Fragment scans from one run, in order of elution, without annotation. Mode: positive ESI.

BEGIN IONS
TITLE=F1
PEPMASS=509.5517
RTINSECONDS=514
115.073 5
117.088 18
123.115 8
146.113 11
175.132 11
177.114 4
221.190 6
227.188 12
233.178 8
256.264 36
270.310 4
284.289 10
309.280 4
311.295 25
312.324 12
313.312 9
354.382 6
390.704 4
391.361 5
425.264 5
447.401 3
458.714 6
479.456 8
492.435 3
493.430 5
503.428 5
503.805 4
505.127 6
506.528 8
507.337 7
507.538 5
509.551 100
END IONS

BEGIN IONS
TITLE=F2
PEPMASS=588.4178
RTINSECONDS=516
117.093 4
137.137 5
175.137 4
199.131 5
200.173 3
227.201 100
228.203 15
255.229 3
311.292 5
359.278 4
371.208 3
391.202 3
391.298 3
585.439 25
585.924 3
586.047 3
586.425 6
586.486 4
END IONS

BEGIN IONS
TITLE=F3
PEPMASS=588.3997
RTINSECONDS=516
89.060 6
133.087 6
177.119 6
215.130 3
227.201 100
228.200 13
229.210 3
255.232 5
291.212 6
309.276 7
310.307 3
311.296 7
339.315 3
346.363 4
421.244 4
585.436 16
585.901 5
586.040 11
586.299 3
586.430 8
END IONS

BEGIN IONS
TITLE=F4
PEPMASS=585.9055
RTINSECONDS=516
81.074 4
83.084 4
115.110 4
117.094 4
123.118 6
156.107 4
175.152 4
177.108 6
181.131 5
183.176 6
199.163 4
215.126 4
222.152 5
227.200 100
228.203 18
235.153 6
256.240 7
285.206 4
290.163 4
309.282 8
310.287 8
311.292 7
382.244 4
400.220 4
403.400 5
416.316 5
420.790 4
427.342 5
564.498 3
582.406 18
582.466 5
582.765 4
582.912 8
583.460 4
END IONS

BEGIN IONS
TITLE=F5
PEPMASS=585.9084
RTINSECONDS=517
85.102 3
86.055 4
117.088 8
133.085 5
153.095 4
181.163 3
199.139 4
199.169 8
209.140 3
221.228 4
227.200 100
228.202 17
255.232 7
265.155 3
282.282 4
283.268 4
290.195 3
309.295 4
310.278 4
311.293 5
324.264 3
333.180 5
349.222 4
354.246 3
405.379 3
439.822 4
557.963 3
558.018 7
582.404 5
582.899 4
583.415 6
585.915 14
END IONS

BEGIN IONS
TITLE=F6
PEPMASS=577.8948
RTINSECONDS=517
81.068 7
85.102 6
103.060 7
117.052 11
119.085 6
131.099 6
151.151 6
156.813 8
157.120 6
161.134 7
181.122 6
183.176 15
199.176 6
227.200 100
228.166 6
228.205 43
233.173 7
240.992 6
244.838 6
256.995 8
266.211 15
279.228 18
305.253 9
319.265 7
339.329 59
340.338 16
379.203 7
400.277 6
435.333 7
494.347 7
524.479 7
557.473 8
559.464 13
575.372 14
575.448 10
576.282 7
END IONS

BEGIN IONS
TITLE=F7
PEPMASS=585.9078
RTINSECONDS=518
81.068 3
83.084 4
86.058 3
89.060 11
95.084 5
107.069 3
109.044 4
117.093 3
133.088 4
137.112 4
172.118 4
177.111 8
183.181 5
186.112 5
199.132 3
199.174 5
227.201 100
228.203 28
230.163 4
233.173 5
246.162 3
255.231 8
278.247 3
301.202 3
309.286 6
311.296 3
342.751 4
377.189 3
466.399 4
497.861 4
558.004 6
582.862 5
583.437 10
585.905 34
END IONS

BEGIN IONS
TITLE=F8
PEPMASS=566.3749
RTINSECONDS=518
80.054 4
95.085 4
117.093 6
123.080 4
133.076 4
155.189 5
167.069 4
169.107 5
183.123 5
183.173 6
193.110 5
199.133 6
227.201 100
228.200 11
229.210 6
234.137 5
255.229 7
265.167 6
281.298 8
282.283 20
284.274 4
299.303 7
301.705 4
309.278 10
310.304 16
312.293 4
341.323 4
366.138 5
511.141 4
563.388 7
563.522 4
564.452 7
564.528 6
566.372 58
END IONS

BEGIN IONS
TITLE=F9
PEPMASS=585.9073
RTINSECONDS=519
97.098 5
117.086 11
123.114 5
128.070 5
133.082 9
171.134 4
172.054 5
175.131 6
176.136 5
199.164 19
227.200 100
228.207 23
253.205 4
255.226 12
283.265 5
286.931 4
308.274 4
311.298 7
319.289 4
339.323 5
405.391 5
465.393 7
558.024 6
558.546 4
574.625 6
583.413 4
585.911 35
END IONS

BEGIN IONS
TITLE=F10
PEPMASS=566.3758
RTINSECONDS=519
89.058 4
91.053 4
99.078 5
109.099 4
117.093 4
131.071 5
133.091 4
136.122 4
145.107 4
155.136 3
159.100 5
173.161 3
175.151 4
177.108 12
199.133 4
199.171 8
210.138 4
227.200 100
228.203 9
255.236 5
257.138 5
282.280 17
287.194 3
299.306 3
309.278 4
309.326 3
310.311 15
448.297 4
465.300 5
543.403 3
551.482 4
563.374 7
563.496 4
563.901 4
564.394 7
566.372 81
END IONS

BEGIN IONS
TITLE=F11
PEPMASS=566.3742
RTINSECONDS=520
77.061 4
89.057 4
95.089 3
111.111 3
114.093 2
117.092 5
159.116 2
179.082 2
195.153 2
199.171 13
227.199 65
228.204 10
229.210 4
255.232 5
281.298 3
282.282 5
283.263 4
301.191 3
301.704 3
310.312 6
311.302 8
327.336 3
339.260 2
350.240 3
389.309 2
429.311 3
449.376 2
464.312 3
506.296 3
546.470 3
556.550 4
563.376 5
563.891 14
564.401 5
566.368 100
END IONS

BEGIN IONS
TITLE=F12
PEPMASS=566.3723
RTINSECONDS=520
81.068 2
87.046 2
90.062 2
117.095 2
123.126 3
183.175 2
195.153 2
199.173 2
227.200 43
228.207 11
239.201 2
255.235 4
262.188 2
281.287 2
282.277 4
282.307 3
283.274 4
299.314 2
309.312 2
310.312 8
311.308 3
323.168 2
367.296 2
381.255 2
518.952 4
537.084 2
550.624 2
563.328 2
563.373 3
563.890 5
564.384 6
564.484 2
566.372 100
END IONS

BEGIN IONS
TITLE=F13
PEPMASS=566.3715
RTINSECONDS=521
85.105 3
99.083 3
111.119 7
115.080 4
133.084 3
135.114 4
144.993 4
171.135 3
175.134 10
183.180 3
200.169 3
203.127 3
227.200 48
241.145 2
255.233 6
260.041 4
271.227 3
279.192 6
282.267 4
283.195 3
283.276 7
299.307 6
301.680 3
310.309 9
311.293 4
367.274 3
504.843 3
547.509 3
555.415 3
562.880 4
563.387 5
563.911 4
566.372 100
END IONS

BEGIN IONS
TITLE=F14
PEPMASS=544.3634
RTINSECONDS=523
81.068 7
117.088 8
142.025 8
157.119 9
173.160 9
175.135 9
199.128 8
203.109 8
227.202 34
255.231 7
270.278 7
273.180 9
276.125 9
283.265 7
284.266 8
297.274 7
322.203 10
335.983 11
344.340 7
352.206 7
419.230 9
461.285 7
527.208 8
530.366 7
541.459 9
542.563 10
542.687 9
544.359 100
END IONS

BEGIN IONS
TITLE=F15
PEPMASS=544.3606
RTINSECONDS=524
99.071 7
99.084 9
133.087 8
141.157 6
165.156 7
171.134 7
175.133 15
179.082 7
181.086 5
195.214 6
196.136 6
217.139 9
219.160 7
227.199 26
228.201 7
239.134 5
244.050 10
255.231 7
256.241 6
256.267 8
262.193 6
271.297 7
285.258 6
315.169 9
319.317 6
353.228 5
415.994 7
466.285 6
475.329 6
495.805 6
525.332 6
541.365 10
541.434 9
541.541 18
544.361 100
END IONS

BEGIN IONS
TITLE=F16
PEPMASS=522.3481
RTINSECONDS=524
87.043 7
114.843 9
125.131 6
147.067 14
171.017 11
171.138 8
183.176 31
187.113 10
199.175 10
224.066 12
227.199 86
228.202 12
254.043 11
256.222 13
283.264 32
285.274 7
325.269 8
325.308 9
342.075 7
345.366 12
382.347 11
416.749 11
429.364 11
438.371 8
461.369 7
492.795 7
509.361 8
520.313 10
520.347 13
520.401 9
520.497 7
520.545 7
520.587 13
522.342 100
END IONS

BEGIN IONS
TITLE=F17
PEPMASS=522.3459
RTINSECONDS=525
101.050 10
133.090 7
149.044 5
171.133 7
183.172 8
192.146 5
214.833 8
215.164 5
219.119 7
227.201 45
228.205 17
235.245 11
239.151 5
242.220 5
255.233 5
283.262 15
301.064 7
311.300 6
312.302 4
327.204 6
331.340 5
353.207 6
450.472 6
461.364 5
517.744 4
519.292 5
520.242 7
520.410 6
520.513 5
522.347 100
END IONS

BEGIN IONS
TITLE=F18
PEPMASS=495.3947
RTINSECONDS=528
97.097 4
98.983 100
116.991 4
164.119 4
175.136 3
183.117 5
227.197 4
228.182 3
267.170 14
387.324 4
404.726 4
421.685 5
435.363 18
436.368 3
457.343 4
END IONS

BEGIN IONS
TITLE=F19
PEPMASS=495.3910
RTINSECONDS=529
81.069 4
83.985 7
87.045 5
87.885 6
98.984 100
99.123 5
116.992 12
117.090 5
140.014 3
157.124 3
185.113 4
242.285 4
263.164 3
267.169 20
268.183 4
283.162 5
312.296 4
335.805 3
435.286 5
435.361 19
436.362 7
457.352 12
492.498 6
493.536 3
END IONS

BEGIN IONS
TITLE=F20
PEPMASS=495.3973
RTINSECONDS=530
80.974 4
88.114 4
98.984 100
111.115 4
145.084 3
155.011 5
165.166 4
256.231 4
267.176 16
420.398 3
435.354 8
436.355 4
457.340 6
457.371 5
END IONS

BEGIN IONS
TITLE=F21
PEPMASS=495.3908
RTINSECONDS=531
98.984 100
116.993 9
117.088 3
193.014 4
267.171 8
435.353 15
457.347 5
END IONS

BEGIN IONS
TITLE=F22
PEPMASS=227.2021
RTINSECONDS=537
83.087 4
97.096 6
200.966 3
227.201 100
END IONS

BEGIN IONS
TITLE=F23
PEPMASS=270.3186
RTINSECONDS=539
213.119 100
END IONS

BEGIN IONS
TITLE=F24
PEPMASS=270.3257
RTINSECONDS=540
85.099 100
135.118 61
164.120 43
189.115 30
END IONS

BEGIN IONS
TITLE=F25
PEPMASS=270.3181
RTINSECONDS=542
86.104 3
124.093 2
141.166 2
230.138 2
270.316 100
END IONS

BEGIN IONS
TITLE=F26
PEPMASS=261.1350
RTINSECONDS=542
83.091 64
175.061 100
176.065 41
229.136 23
230.129 27
242.089 40
END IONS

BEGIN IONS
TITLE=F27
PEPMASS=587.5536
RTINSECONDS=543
81.030 8
85.105 7
87.046 9
89.060 8
116.075 9
117.090 16
158.111 7
171.140 9
173.159 9
189.135 10
199.176 7
201.024 8
227.198 22
254.921 8
255.233 38
289.238 9
290.927 7
305.216 10
309.183 7
311.299 26
316.996 9
320.138 9
331.228 14
366.268 7
394.007 9
435.251 7
451.347 8
475.294 12
549.537 9
570.517 7
576.375 7
585.366 10
585.438 20
585.476 35
586.049 22
587.550 100
END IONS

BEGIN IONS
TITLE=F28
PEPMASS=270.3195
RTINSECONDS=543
99.080 88
123.115 78
125.025 63
127.147 75
153.146 100
177.158 59
178.938 63
255.231 72
END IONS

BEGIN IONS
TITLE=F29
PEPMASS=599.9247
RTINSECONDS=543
76.074 13
81.030 16
117.090 17
136.086 11
140.075 10
143.074 15
171.100 11
171.130 20
183.157 16
187.131 22
191.901 11
200.125 10
213.008 16
227.202 100
229.163 10
255.239 97
256.220 15
272.201 14
283.258 17
297.257 11
299.068 11
326.988 12
333.182 14
337.230 12
377.209 12
486.317 10
597.235 12
597.435 28
597.527 12
598.371 11
599.920 20
END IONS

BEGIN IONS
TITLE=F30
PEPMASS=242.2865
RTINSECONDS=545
85.097 5
167.146 6
242.284 100
END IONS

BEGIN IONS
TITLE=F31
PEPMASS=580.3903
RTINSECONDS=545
117.089 20
137.129 7
186.124 11
215.131 8
227.201 47
229.214 7
232.893 7
233.171 15
243.087 8
244.162 8
255.178 6
255.235 15
256.219 6
257.155 6
283.263 10
309.315 9
310.308 8
311.308 7
315.291 6
321.240 6
324.284 9
341.318 11
381.253 6
519.469 7
559.476 10
577.389 11
578.404 24
580.387 100
END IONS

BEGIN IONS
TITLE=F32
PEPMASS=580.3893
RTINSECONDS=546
85.062 5
85.104 11
105.068 5
117.092 12
133.092 6
157.102 7
175.130 14
177.111 4
183.170 9
183.214 4
186.125 10
201.240 5
206.145 5
215.146 5
227.197 12
245.173 5
255.233 10
260.000 4
283.265 10
285.209 7
289.289 5
291.204 4
297.260 5
311.294 11
331.230 4
331.728 5
355.229 5
364.254 5
389.238 6
408.264 4
559.399 5
562.525 4
578.412 15
580.389 100
END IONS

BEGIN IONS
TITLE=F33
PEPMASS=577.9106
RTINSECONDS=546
85.100 17
108.085 16
117.090 100
155.107 12
175.132 29
186.123 35
204.156 23
213.109 21
227.202 74
228.222 14
233.182 54
253.845 16
255.162 16
255.232 96
256.240 15
262.208 22
283.260 41
295.221 26
296.235 13
296.259 18
310.304 12
327.205 13
371.240 21
377.215 16
389.771 17
471.348 13
481.231 13
515.798 16
573.574 13
575.375 42
575.419 23
576.387 26
END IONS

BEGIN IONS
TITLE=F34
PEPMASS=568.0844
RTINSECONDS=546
117.091 12
175.129 11
227.198 5
228.201 3
281.294 17
282.279 100
283.283 21
299.305 19
300.316 3
309.326 13
310.311 91
311.313 19
312.314 3
327.335 13
565.564 54
566.569 30
END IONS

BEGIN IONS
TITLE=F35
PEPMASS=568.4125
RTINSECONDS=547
117.090 20
146.113 3
175.130 6
204.152 3
227.203 10
233.173 5
281.295 21
282.281 100
283.283 24
284.285 4
299.305 18
309.326 21
310.313 93
311.314 26
327.336 19
328.345 6
565.567 88
566.569 38
END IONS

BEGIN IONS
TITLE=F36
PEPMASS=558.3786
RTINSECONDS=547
88.052 11
103.080 11
117.085 10
123.094 20
124.087 100
125.091 35
175.135 16
183.049 11
189.161 7
190.906 12
203.129 23
224.160 10
227.201 42
228.203 7
233.070 10
255.229 41
256.238 17
281.299 10
297.218 7
315.176 8
316.179 7
357.288 7
361.288 8
391.209 11
411.227 7
448.277 16
457.274 8
503.320 6
504.294 7
515.885 6
538.517 13
555.301 11
555.474 9
555.900 18
556.374 22
558.378 79
END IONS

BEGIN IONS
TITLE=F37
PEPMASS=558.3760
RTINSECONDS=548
81.068 6
87.041 11
95.086 8
101.095 6
124.087 38
163.146 7
171.136 6
173.130 6
175.137 11
177.112 6
190.910 10
211.215 9
214.133 11
227.200 20
234.860 5
255.231 11
256.157 10
256.235 6
272.733 8
282.283 7
309.196 6
311.306 7
321.282 6
355.118 15
391.208 7
399.235 6
435.358 6
469.301 6
502.400 5
515.309 8
537.501 11
538.515 9
550.927 8
555.918 7
556.374 12
558.373 100
END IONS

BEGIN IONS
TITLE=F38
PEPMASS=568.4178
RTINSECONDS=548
99.084 4
108.084 4
115.076 4
117.092 8
175.131 12
227.197 4
233.178 7
255.230 4
281.296 23
282.279 100
283.286 14
299.303 18
300.312 6
309.327 12
310.309 76
311.313 22
327.335 12
328.339 6
565.565 64
566.569 38
END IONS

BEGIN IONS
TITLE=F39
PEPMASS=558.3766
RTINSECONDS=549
87.039 9
98.966 4
98.985 5
118.094 5
124.040 6
124.087 37
125.090 5
177.116 6
185.135 4
211.205 6
214.128 6
220.896 5
227.203 11
230.118 5
253.193 5
255.232 26
256.234 5
283.255 6
307.266 6
308.311 5
311.293 6
333.289 5
391.198 8
515.316 4
537.524 5
555.366 8
555.416 6
555.502 4
556.358 10
556.409 6
556.491 7
558.374 100
END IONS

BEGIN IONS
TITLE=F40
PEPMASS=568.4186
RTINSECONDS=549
117.091 10
175.134 9
233.176 5
255.242 4
262.191 4
281.297 20
282.279 100
283.283 29
299.307 15
309.326 21
310.311 96
311.314 29
327.339 16
328.340 4
565.567 62
566.570 28
END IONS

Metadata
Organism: Homo sapiens
Instrument: maXis impact HD
This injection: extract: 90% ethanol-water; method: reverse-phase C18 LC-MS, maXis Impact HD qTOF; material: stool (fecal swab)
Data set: American Gut Phase 1 - Metabolomics
